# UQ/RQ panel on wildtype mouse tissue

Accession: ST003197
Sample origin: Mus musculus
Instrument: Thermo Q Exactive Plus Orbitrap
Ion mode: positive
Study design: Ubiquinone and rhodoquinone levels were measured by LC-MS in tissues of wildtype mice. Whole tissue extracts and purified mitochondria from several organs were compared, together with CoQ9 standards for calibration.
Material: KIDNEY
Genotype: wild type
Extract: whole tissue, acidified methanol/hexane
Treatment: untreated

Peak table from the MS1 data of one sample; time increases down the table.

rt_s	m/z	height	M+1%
158	619.502	7.2e4	-
158	856.586	1.1e5	-
158	800.540	6.5e4	-
158	857.577	6.0e4	-
158	817.465	6.2e4	-
159	606.554	7.7e4	-
159	805.560	8.9e4	-
159	854.570	7.1e4	-
159	768.178	6.7e4	-
159	878.616	6.4e4	-
159	813.673	2.0e5	-
159	816.547	7.7e4	-
159	931.526	5.9e4	-
159	863.592	6.8e4	-
159	797.575	6.1e4	-
159	826.551	6.4e4	-
159	860.513	7.2e4	-
160	817.443	7.4e4	-
160	801.701	6.8e4	-
160	814.652	1.6e5	-
160	769.331	1.2e5	-
160	768.179	7.6e4	-
161	784.517	2.3e5	-
161	814.674	1.7e5	-
161	856.582	7.8e4	-
161	840.541	8.1e4	-
161	768.930	7.0e4	-
162	927.510	5.8e4	-
162	839.532	8.3e4	-
162	727.553	7.1e4	-
162	814.653	1.5e5	-
162	858.505	6.2e4	-
162	803.560	6.0e4	-
162	925.514	1.1e5	-
163	933.537	1.3e5	-
163	816.715	9.0e4	-
163	884.586	6.1e4	-
163	853.537	6.5e4	-
163	824.582	6.7e4	53
163	800.531	5.9e4	50
163	768.930	7.5e4	-
164	817.444	8.1e4	-
164	860.516	8.0e4	-
164	768.178	6.8e4	63
164	803.562	6.8e4	-
164	814.672	1.8e5	-
164	856.565	6.6e4	-
165	816.699	9.5e4	-
165	863.574	6.5e4	-
165	877.325	7.3e4	-
165	934.535	6.2e4	-
165	803.549	7.9e4	-
166	839.526	6.7e4	-
166	863.581	7.5e4	-
166	926.524	7.3e4	-
167	817.444	8.4e4	-
167	680.556	7.0e4	-
167	801.701	6.7e4	-
167	824.574	7.5e4	-
167	931.525	5.8e4	-
168	840.546	8.2e4	-
168	858.516	7.9e4	-
168	839.535	7.8e4	-
168	769.331	6.9e4	-
168	721.563	1.1e5	-
168	800.527	6.3e4	-
169	816.698	8.8e4	-
169	824.599	6.5e4	-
169	699.565	6.4e4	-
169	732.547	6.9e4	-
169	856.586	6.6e4	-
169	721.553	1.3e5	-
169	824.574	6.7e4	50
169	803.547	6.4e4	-
170	698.556	1.3e5	-
170	720.542	2.8e5	-
170	785.588	7.5e4	-
170	816.699	9.3e4	-
170	769.331	6.0e4	-
170	768.177	6.0e4	-
171	763.449	9.2e4	-
171	856.585	7.8e4	-
171	927.516	6.5e4	-
171	721.568	1.1e5	-
171	817.444	8.1e4	-
171	803.548	7.5e4	-
171	840.544	8.0e4	-
171	833.591	8.0e4	-
172	813.669	1.8e5	-
172	852.539	1.3e5	-
172	816.699	9.2e4	-
172	763.589	6.2e4	-
172	931.525	5.8e4	-
172	829.548	6.5e4	-
172	785.583	8.6e4	-
173	856.567	8.1e4	-
173	824.583	7.5e4	-
173	768.930	6.8e4	-
173	816.544	6.2e4	-
173	818.574	6.3e4	-
173	863.572	6.9e4	-
173	824.573	6.4e4	-
173	876.549	5.8e4	-
174	721.587	1.0e5	-
174	801.701	7.9e4	-
174	839.534	8.4e4	-
174	860.516	7.3e4	-
174	856.565	6.5e4	-
174	833.593	6.4e4	-
174	816.551	6.3e4	-
175	813.658	1.7e5	-
175	814.651	1.4e5	-
175	931.524	5.9e4	-
175	769.331	6.3e4	-
175	824.584	6.4e4	-
175	763.460	8.4e4	-
175	824.594	6.6e4	-
176	803.558	6.8e4	-
176	605.549	2.1e5	-
176	818.574	6.4e4	-
176	732.541	5.9e4	-
177	833.444	5.9e4	-
177	863.571	7.9e4	-
177	784.512	2.3e5	-
177	763.458	9.8e4	-
177	884.529	6.4e4	-
178	852.528	1.0e5	-
178	768.178	6.0e4	-
178	813.660	1.8e5	-
178	856.584	6.7e4	-
178	815.711	1.7e5	-
179	856.565	6.2e4	-
179	800.540	5.9e4	-
179	853.535	5.9e4	-
180	811.598	2.2e5	-
180	785.582	7.9e4	-
180	814.672	1.7e5	-
180	856.566	6.8e4	-
180	813.661	1.9e5	-
180	881.506	5.9e4	-
182	840.539	6.3e4	-
184	862.617	7.1e4	-
185	816.549	7.0e4	-
187	809.602	2.2e5	-
187	824.587	6.9e4	-
189	785.580	7.9e4	-
190	698.556	1.0e5	43
190	739.559	9.0e4	-
191	716.561	1.3e5	50
192	675.548	8.2e4	-
193	803.554	5.9e4	-
199	813.659	1.7e5	-
200	862.642	6.7e4	-
202	856.590	6.0e4	-
203	881.510	5.9e4	-
205	934.040	6.1e4	52
205	809.580	2.0e5	-
205	877.325	8.7e4	31
207	737.498	1.2e5	-
207	934.536	9.3e4	-
207	731.268	6.3e4	-
208	785.584	8.1e4	-
209	736.488	2.6e5	-
209	797.564	6.0e4	-
209	811.516	1.1e5	-
209	816.556	6.0e4	-
214	813.667	1.7e5	-
215	762.600	1.7e5	-
216	770.957	8.2e4	-
218	785.585	6.8e4	-
218	784.522	1.8e5	-
219	860.519	8.8e4	-
220	739.542	6.6e4	-
221	682.562	1.2e5	49
222	700.575	2.5e5	-
224	881.504	6.0e4	-
225	665.447	6.2e4	-
227	858.518	1.1e5	-
229	861.544	7.7e4	-
230	803.547	6.4e4	-
230	945.585	8.4e4	46
230	817.444	7.8e4	-
231	600.507	1.2e5	-
231	769.332	6.5e4	-
232	859.534	1.7e5	-
232	928.588	7.7e4	-
232	655.567	8.4e4	31
233	785.514	1.4e5	-
233	891.593	6.5e4	-
234	820.595	1.1e5	-
234	769.265	1.1e5	-
234	826.550	7.5e4	69
234	802.538	2.8e5	47
234	856.585	2.0e5	-
234	852.548	2.0e5	44
234	844.520	1.3e5	73
234	886.553	1.3e5	-
234	854.569	1.2e5	-
234	840.572	1.1e5	-
234	839.563	1.1e5	-
